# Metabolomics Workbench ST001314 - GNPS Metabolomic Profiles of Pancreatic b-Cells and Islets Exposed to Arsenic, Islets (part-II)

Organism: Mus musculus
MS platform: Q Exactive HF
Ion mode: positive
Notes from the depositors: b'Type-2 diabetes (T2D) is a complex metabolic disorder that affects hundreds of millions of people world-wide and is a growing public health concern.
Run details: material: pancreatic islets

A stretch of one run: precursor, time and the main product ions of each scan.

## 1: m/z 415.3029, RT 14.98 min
strong (>30%): 415.3018
medium (5-30%): 123.0238
weak (<5%): 319.0752 337.2079 357.1461 387.1462 405.1622

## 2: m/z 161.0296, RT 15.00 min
strong (>30%): 115.0146 127.0346 129.0302
medium (5-30%): 96.9377 97.0041 113.0188 133.0251 146.9740 147.0143 147.0405
weak (<5%): 68.9824 86.0598 86.9927 88.0217 95.0088 101.0083 105.0035 114.9490 119.0176 130.0337 130.9433 132.9583 137.0292 161.0296

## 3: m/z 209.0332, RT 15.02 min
strong (>30%): 84.9596
medium (5-30%): 102.9701 144.9833 162.9942 177.0065
weak (<5%): 98.9867 100.9582 116.9830 120.9810 131.0017 134.9941 144.9490 149.0125 162.9591 181.0023

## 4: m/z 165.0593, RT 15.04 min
strong (>30%): 84.9596 104.9481 106.9637 120.0199 121.0162
medium (5-30%): 56.9650 69.9830 70.9801 87.9936 88.9904 91.9398 92.9480 102.0092 102.9702 103.0055 105.9657 106.0041 106.9996 116.9857 119.0189 120.9432 120.9803 122.9577 134.0356 138.0305 138.9534 139.0271 152.9689

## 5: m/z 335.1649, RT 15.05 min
strong (>30%): 257.1422 275.1527
medium (5-30%): 166.9541 239.1319 271.1586 289.1682
weak (<5%): 56.9647 71.0850 81.0693 84.9580 90.9762 95.0850 107.0862 109.1008 204.0871 256.8870 257.2027 275.2216 293.1583 303.1451 307.1729 321.2231

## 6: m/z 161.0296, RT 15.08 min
strong (>30%): 115.0145 127.0345 129.0301
medium (5-30%): 96.9375 113.0187 133.0249 146.9743 147.0145 147.0407
weak (<5%): 86.0604 86.9929 95.0082 97.0039 101.0083 114.9481 119.0169 128.9630 130.0333 132.9587 137.0298

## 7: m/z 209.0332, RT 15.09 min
strong (>30%): 84.9597
medium (5-30%): 102.9702 144.9832 162.9945 177.0102
weak (<5%): 98.9867 100.9582 116.9837 120.9811 134.9948 144.9492 149.0109 162.9591 181.0018

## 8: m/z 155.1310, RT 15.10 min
strong (>30%): 60.0809 106.9434 108.9590 113.0188 141.0135
medium (5-30%): 95.0082 99.0033 120.9591 122.9745 123.0034 124.9539 127.0344
weak (<5%): 60.9384 80.9922 90.9029 90.9487 93.9355 94.9428 108.9899 109.9653 118.9422 122.9295 126.9699 127.0022 136.9539 138.9700 140.9395 140.9866

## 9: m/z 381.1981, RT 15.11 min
strong (>30%): 56.9651 323.1634 353.1664 371.1771
medium (5-30%): 80.9476 287.1896 317.1471 324.1622 335.1537 349.1804 354.1697 367.1736
weak (<5%): 59.0496 71.0845 75.0558 269.1781 306.2787 372.1862

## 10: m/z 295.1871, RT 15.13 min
strong (>30%): 60.0810
medium (5-30%): 84.9596 90.9764 98.9839 174.9001 192.9111 208.8838 226.8943 236.8784 248.9001 250.8955 254.8889 266.9115 268.9037 280.9198
weak (<5%): 54.9376 158.9635 180.8876 201.8651 204.0863 212.8883 213.8867 220.9061 225.8856 238.9171 262.9174 263.2007 281.9164

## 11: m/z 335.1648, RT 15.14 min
strong (>30%): 257.1413 275.1527
medium (5-30%): 84.9589 90.9750 95.0847 109.1011 125.0495 166.9539 204.0874 239.1333 271.1559 293.1457 303.1419 303.2229

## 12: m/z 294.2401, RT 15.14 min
strong (>30%): 60.0810 84.9597 247.9032 248.9007 265.9140 294.2430
medium (5-30%): 90.9770 98.9843 173.9022 174.8999 191.9135 192.9106 208.8836 209.9243 219.9084 220.9042 226.8927 230.8903 236.8763 237.9186 238.9152 250.8929 261.9150 262.9157 266.9102 268.9031 279.9205 280.9238
